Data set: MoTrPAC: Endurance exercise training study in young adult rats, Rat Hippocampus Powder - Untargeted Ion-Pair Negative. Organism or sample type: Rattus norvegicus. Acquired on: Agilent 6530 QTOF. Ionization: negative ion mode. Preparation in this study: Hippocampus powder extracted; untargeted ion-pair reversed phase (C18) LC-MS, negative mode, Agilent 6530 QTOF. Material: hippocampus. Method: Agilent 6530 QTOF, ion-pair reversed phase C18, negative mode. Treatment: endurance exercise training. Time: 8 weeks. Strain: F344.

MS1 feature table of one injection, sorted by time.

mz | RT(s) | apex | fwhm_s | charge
821.028 | 882 | 3.0e3 | 10 | -
906.001 | 882 | 2.8e3 | 10 | 1
561.355 | 882 | 1.9e3 | 19 | -
1123.394 | 882 | 1.5e3 | 5 | 1
374.159 | 882 | 1.5e3 | 13 | -
580.337 | 882 | 1.4e3 | 4 | -
560.146 | 882 | 1.3e3 | 7 | -
656.823 | 882 | 1.3e3 | 11 | -
725.285 | 882 | 1.3e3 | 6 | -
566.233 | 882 | 1.1e3 | 7 | -
791.244 | 882 | 1.1e3 | 9 | -
1102.029 | 882 | 1.0e3 | 11 | -
983.986 | 883 | 4.4e3 | 62 | -
389.304 | 883 | 4.0e3 | 36 | -
481.254 | 883 | 3.5e3 | 7 | -
734.408 | 883 | 3.4e3 | 6 | -
397.223 | 883 | 2.8e3 | 6 | -
728.262 | 883 | 2.4e3 | 7 | 1
586.320 | 883 | 2.3e3 | 28 | -
822.607 | 883 | 2.1e3 | 30 | -
741.803 | 883 | 1.6e3 | 9 | -
813.236 | 883 | 1.3e3 | 5 | -
728.642 | 883 | 1.2e3 | 14 | -
1106.015 | 883 | 1.2e3 | 11 | -
571.847 | 883 | 1.2e3 | 8 | -
959.190 | 884 | 5.1e3 | 10 | 1
786.262 | 884 | 4.0e3 | 10 | 1
1044.167 | 884 | 3.8e3 | 10 | 1
1129.144 | 884 | 2.4e3 | 10 | 1
616.249 | 884 | 2.0e3 | 10 | -
485.277 | 884 | 2.0e3 | 6 | -
441.250 | 884 | 1.8e3 | 4 | -
526.313 | 884 | 1.6e3 | 5 | -
868.264 | 884 | 1.5e3 | 9 | -
1170.034 | 884 | 1.1e3 | 11 | -
1188.555 | 885 | 4.5e3 | 6 | 1
783.289 | 885 | 4.1e3 | 6 | 1
914.064 | 885 | 3.1e3 | 4 | -
871.239 | 885 | 1.9e3 | 9 | -
672.249 | 885 | 1.7e3 | 6 | -
590.245 | 886 | 4.3e3 | 9 | 1
1135.676 | 886 | 3.9e3 | 7 | 1
507.271 | 886 | 3.7e3 | 12 | -
522.301 | 886 | 3.4e3 | 8 | -
533.286 | 886 | 3.2e3 | 11 | -
1182.678 | 886 | 3.1e3 | 5 | 1
845.176 | 886 | 2.8e3 | 11 | 1
930.155 | 886 | 2.2e3 | 7 | -
1179.701 | 886 | 2.0e3 | 5 | 1
1015.129 | 886 | 1.9e3 | 8 | -
529.298 | 886 | 1.4e3 | 8 | -
883.615 | 886 | 1.1e3 | 5 | -
1138.536 | 886 | 1.0e3 | 7 | -
640.247 | 887 | 3.7e3 | 6 | -
330.264 | 887 | 3.1e3 | 4 | -
570.325 | 887 | 3.0e3 | 33 | -
1098.657 | 887 | 2.9e3 | 8 | 1
253.216 | 887 | 2.3e3 | 7 | -
557.278 | 887 | 2.1e3 | 11 | -
112.985 | 887 | 1.8e3 | 11 | -
637.273 | 887 | 1.6e3 | 9 | -
541.309 | 887 | 1.1e3 | 5 | -
1054.630 | 888 | 5.1e3 | 6 | 1
494.294 | 888 | 3.6e3 | 34 | -
667.622 | 888 | 2.2e3 | 27 | -
491.317 | 888 | 1.8e3 | 15 | -
916.436 | 888 | 1.7e3 | 5 | -
894.457 | 888 | 1.6e3 | 7 | -
920.020 | 888 | 1.5e3 | 15 | -
945.474 | 888 | 1.4e3 | 7 | -
629.243 | 888 | 1.3e3 | 6 | -
730.617 | 890 | 3.6e3 | 31 | 1
651.387 | 890 | 3.0e3 | 10 | -
742.425 | 890 | 1.6e3 | 9 | -
668.624 | 890 | 1.5e3 | 29 | -
811.594 | 890 | 1.3e3 | 14 | -
542.305 | 890 | 1.1e3 | 9 | -
977.491 | 890 | 1.1e3 | 11 | -
658.417 | 891 | 4.2e3 | 7 | -
833.534 | 891 | 4.1e3 | 5 | -
789.510 | 891 | 3.8e3 | 5 | -
654.302 | 891 | 3.4e3 | 6 | -
892.514 | 891 | 2.8e3 | 11 | -
378.156 | 891 | 2.7e3 | 5 | -
669.293 | 891 | 2.3e3 | 9 | -
660.417 | 891 | 1.8e3 | 5 | -
955.975 | 891 | 1.7e3 | 23 | -
1047.544 | 891 | 1.7e3 | 10 | -
492.163 | 891 | 1.6e3 | 10 | -
799.275 | 891 | 1.5e3 | 18 | -
331.234 | 891 | 1.4e3 | 7 | -
788.610 | 891 | 1.3e3 | 20 | -
925.164 | 891 | 1.3e3 | 14 | -
818.494 | 891 | 1.1e3 | 5 | -
469.026 | 891 | 1.1e3 | 12 | -
722.414 | 891 | 1.0e3 | 8 | -
388.177 | 891 | 9.8e2 | 10 | -
775.275 | 892 | 4.2e3 | 14 | 1
552.331 | 892 | 3.5e3 | 10 | -
670.232 | 892 | 3.4e3 | 4 | 1
